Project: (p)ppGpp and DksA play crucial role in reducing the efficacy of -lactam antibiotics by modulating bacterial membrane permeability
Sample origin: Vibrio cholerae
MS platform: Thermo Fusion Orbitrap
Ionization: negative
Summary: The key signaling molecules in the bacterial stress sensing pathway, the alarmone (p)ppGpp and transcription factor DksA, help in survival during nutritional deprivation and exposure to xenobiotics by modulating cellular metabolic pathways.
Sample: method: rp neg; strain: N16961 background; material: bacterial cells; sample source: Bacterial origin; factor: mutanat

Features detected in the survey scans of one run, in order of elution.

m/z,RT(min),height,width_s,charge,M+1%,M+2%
225.0016,3.03,9.0e3,11,-,-,-
313.8719,3.03,7.7e3,11,-,-,-
227.9128,3.03,7.0e3,7,-,-,-
253.9553,3.03,5.1e3,7,-,-,-
321.9041,3.03,4.9e3,11,-,-,-
331.9326,3.03,4.7e3,7,-,-,-
269.9066,3.03,4.1e3,12,-,-,-
393.8498,3.03,3.9e3,11,-,-,-
226.9955,3.03,3.6e3,42,-,-,-
420.8687,3.03,2.5e3,9,-,-,-
171.0063,3.03,2.4e3,7,-,-,-
211.8309,3.03,2.3e3,19,-,-,-
677.0907,3.06,5.3e3,21,-,-,-
201.1133,3.06,4.1e3,44,-,-,-
156.8948,3.06,3.6e3,57,-,-,-
165.9290,3.06,2.7e3,11,-,-,-
228.0515,3.09,1.6e4,12,-,-,-
670.1649,3.09,1.1e4,16,-,-,-
136.8629,3.09,9.4e3,16,-,-,-
233.9469,3.09,5.1e3,76,-,-,-
228.9048,3.09,4.3e3,25,-,-,-
172.0978,3.09,3.9e3,46,-,-,-
248.8873,3.09,2.9e3,16,-,-,-
187.8888,3.09,2.3e3,16,-,-,-
161.0454,3.12,1.5e4,42,-,-,-
268.0441,3.12,6.1e3,11,-,-,-
234.8559,3.12,4.7e3,64,-,-,-
179.8418,3.12,3.6e3,14,-,-,-
152.9253,3.12,3.4e3,30,-,-,-
247.8849,3.12,3.3e3,21,-,-,-
297.8274,3.12,3.1e3,23,-,-,-
134.0471,3.15,2.9e4,58,-,-,-
353.8962,3.15,1.6e4,126,-,-,-
207.0510,3.15,9.2e3,101,-,-,-
189.8706,3.15,8.1e3,58,-,-,-
170.9439,3.15,4.4e3,18,-,-,-
88.0120,3.15,4.0e3,64,-,-,-
316.8746,3.15,4.0e3,11,-,-,-
509.7964,3.15,3.9e3,27,-,-,-
462.8788,3.15,3.8e3,12,-,-,-
128.9594,3.18,2.5e4,142,-,-,-
218.0493,3.18,1.7e4,9,-,-,-
375.8781,3.18,1.7e4,294,-,-,-
91.0145,3.18,1.3e4,23,-,-,-
146.9613,3.18,1.2e4,16,-,-,-
296.9478,3.18,3.5e3,14,-,-,-
235.9605,3.18,3.4e3,9,-,-,-
121.9044,3.18,3.4e3,23,-,-,-
343.9062,3.18,3.1e3,53,-,-,-
188.9331,3.21,8.6e3,88,-,-,-
330.8994,3.21,4.7e3,113,-,-,-
146.0457,3.21,4.4e3,55,-,-,-
244.8847,3.21,3.6e3,16,-,-,-
250.9211,3.21,3.6e3,32,-,-,-
361.8724,3.24,5.2e3,99,-,-,-
247.9238,3.24,3.5e3,62,-,-,-
209.9269,3.24,3.3e3,25,-,-,-
437.8316,3.24,3.2e3,19,-,-,-
112.0402,3.24,2.4e3,11,-,-,-
342.8250,3.27,3.0e3,14,-,-,-
379.8211,3.27,2.6e3,14,-,-,-
277.0119,3.27,2.4e3,11,-,-,-
90.9932,3.30,1.6e4,16,-,-,-
209.9491,3.30,1.3e4,163,-,-,-
439.8886,3.30,9.7e3,255,-,-,-
324.8810,3.30,6.3e3,48,-,-,-
528.8434,3.30,4.2e3,14,-,-,-
172.9578,3.30,3.0e3,16,-,-,-
292.8701,3.30,3.0e3,35,-,-,-
350.8584,3.33,4.3e3,80,-,-,-
369.8440,3.33,4.1e3,28,-,-,-
145.0141,3.33,3.7e3,16,-,-,-
247.8926,3.33,3.3e3,11,-,-,-
327.8774,3.33,3.2e3,28,-,-,-
123.0198,3.33,3.1e3,14,-,-,-
372.9036,3.33,2.7e3,14,-,-,-
138.9067,3.33,2.7e3,21,-,-,-
420.8687,3.33,2.7e3,11,-,-,-
392.8685,3.36,6.0e3,221,-,-,-
403.8787,3.36,5.2e3,112,-,-,-
199.0976,3.36,4.5e3,112,-,-,-
140.0351,3.36,4.0e3,25,-,-,-
174.8871,3.36,3.9e3,12,-,-,-
479.8687,3.36,3.1e3,18,-,-,-
146.9232,3.39,2.3e4,16,-,-,-
213.0381,3.39,2.1e4,9,-,-,-
220.1469,3.39,9.6e3,28,-,-,-
216.9372,3.39,4.1e3,9,-,-,-
443.8312,3.39,4.1e3,18,-,-,-
309.8701,3.39,3.4e3,16,-,-,-
617.2252,3.39,3.3e3,96,-,-,-
314.8521,3.39,3.2e3,34,-,-,-
148.0614,3.42,6.4e3,250,-,-,-
192.9588,3.42,4.8e3,94,-,-,-
164.0352,3.42,3.3e3,35,-,-,-
163.9134,3.42,2.9e3,18,-,-,-
297.8618,3.42,2.7e3,18,-,-,-
213.0041,3.44,1.4e4,14,-,-,-
246.9653,3.44,4.5e3,25,-,-,-
94.9248,3.44,4.4e3,60,-,-,-
165.8943,3.44,4.3e3,115,-,-,-
556.8165,3.44,3.6e3,28,-,-,-
128.8778,3.44,2.5e3,11,-,-,-
209.8338,3.47,2.1e4,99,-,-,-
167.8366,3.47,9.2e3,28,-,-,-
213.8732,3.47,6.4e3,73,-,-,-
492.8058,3.47,6.1e3,126,-,-,-
220.8453,3.47,4.9e3,96,-,-,-
141.0192,3.47,4.7e3,37,-,-,-
223.9022,3.47,4.3e3,11,-,-,-
177.8447,3.47,4.0e3,50,-,-,-
263.8557,3.47,3.7e3,42,-,-,-
657.1334,3.47,3.3e3,16,-,-,-
91.0546,3.47,2.7e3,12,-,-,-
201.9061,3.50,9.2e3,335,-,-,-
275.9062,3.50,9.1e3,173,-,-,-
385.8678,3.50,4.0e3,32,-,-,-
304.9140,3.50,3.8e3,12,-,-,-
369.8611,3.50,3.7e3,14,-,-,-
443.8656,3.53,1.0e4,299,-,-,-
297.9008,3.53,5.9e3,35,-,-,-
182.8966,3.53,5.4e3,104,-,-,-
159.8938,3.53,3.6e3,25,-,-,-
159.0298,3.56,7.3e3,18,-,-,-
514.8936,3.56,4.6e3,46,-,-,-
232.9446,3.56,3.7e3,16,-,-,-
94.9948,3.56,3.6e3,28,-,-,-
574.7604,3.56,3.2e3,19,-,-,-
159.9862,3.56,3.1e3,34,-,-,-
511.7927,3.56,2.9e3,9,-,-,-
188.0564,3.59,7.4e3,7,-,-,-
244.9856,3.59,5.2e3,51,-,-,-
507.8760,3.59,5.2e3,87,-,-,-
339.9925,3.59,3.6e3,19,-,-,-
91.0543,3.59,3.5e3,44,-,-,-
437.8487,3.59,3.3e3,28,-,-,-
531.8835,3.59,3.1e3,12,-,-,-
192.9288,3.62,2.8e4,214,-,-,-
127.0148,3.62,1.9e4,437,-,-,-
511.8530,3.62,4.8e3,80,-,-,-
90.9527,3.62,3.9e3,65,-,-,-
165.8438,3.62,3.7e3,48,-,-,-
377.8440,3.62,2.9e3,18,-,-,-
700.0783,3.62,2.6e3,14,-,-,-
116.0351,3.65,3.2e4,188,-,-,-
217.8502,3.65,6.1e3,110,-,-,-
357.8731,3.65,4.5e3,122,-,-,-
263.9556,3.65,4.3e3,12,-,-,-
174.8871,3.65,3.5e3,9,-,-,-
127.0026,3.65,3.4e3,25,-,-,-
218.8769,3.65,3.4e3,14,-,-,-
146.9828,3.65,3.4e3,30,-,-,-
462.8788,3.65,3.2e3,23,-,-,-
159.8600,3.65,3.2e3,16,-,-,-
678.0958,3.68,2.6e4,41,1,24,-
146.9612,3.68,1.2e4,25,-,-,-
136.8629,3.68,9.4e3,51,-,-,-
153.0315,3.68,2.9e3,11,-,-,-
313.9380,3.68,2.9e3,23,-,-,-
475.8376,3.68,2.8e3,16,-,-,-
267.8481,3.71,3.3e4,179,-,-,-
378.0979,3.71,1.1e4,7,-,-,-
163.0400,3.71,9.0e3,16,-,-,-
149.0243,3.71,5.4e3,188,-,-,-
266.8509,3.71,4.4e3,99,-,-,-
161.8756,3.71,3.8e3,48,-,-,-
250.1450,3.71,3.4e3,35,-,-,-
102.0195,3.74,2.8e4,65,-,-,-
230.0283,3.74,2.6e4,7,-,-,-
158.8466,3.74,6.9e3,16,-,-,-
181.0506,3.74,5.1e3,7,-,-,-
126.8808,3.74,4.2e3,92,-,-,-
346.0562,3.74,3.6e3,28,-,-,-
174.8287,3.74,3.1e3,9,-,-,-
289.9733,3.77,2.7e4,7,-,-,-
183.0275,3.77,1.7e4,7,-,-,-
307.8907,3.77,1.6e4,126,-,-,-
464.0982,3.77,9.4e3,14,-,-,-
238.1085,3.77,6.1e3,34,-,-,-
191.9314,3.77,5.1e3,28,-,-,-
222.8299,3.77,4.6e3,44,-,-,-
172.8319,3.77,3.8e3,14,-,-,-
176.9604,3.77,3.1e3,23,-,-,-
164.8959,3.77,3.0e3,34,-,-,-
168.8361,3.80,1.0e4,32,-,-,-
396.8914,3.80,5.5e3,96,-,-,-
307.8959,3.80,5.0e3,115,-,-,-
420.8689,3.80,3.1e3,18,-,-,-
169.8336,3.83,6.6e3,25,-,-,-
365.8889,3.83,5.2e3,39,-,-,-
284.8383,3.83,4.5e3,80,-,-,-
222.8423,3.83,3.8e3,25,-,-,-
248.8873,3.83,3.3e3,23,-,-,-
91.0546,3.83,3.2e3,34,-,-,-
144.0665,3.86,1.6e4,73,-,-,-
172.8678,3.86,7.0e3,214,-,-,-
178.0873,3.86,6.3e3,21,-,-,-
179.0349,3.86,5.8e3,50,-,-,-
191.9318,3.86,4.8e3,14,-,-,-
749.1334,3.86,4.0e3,23,-,-,-
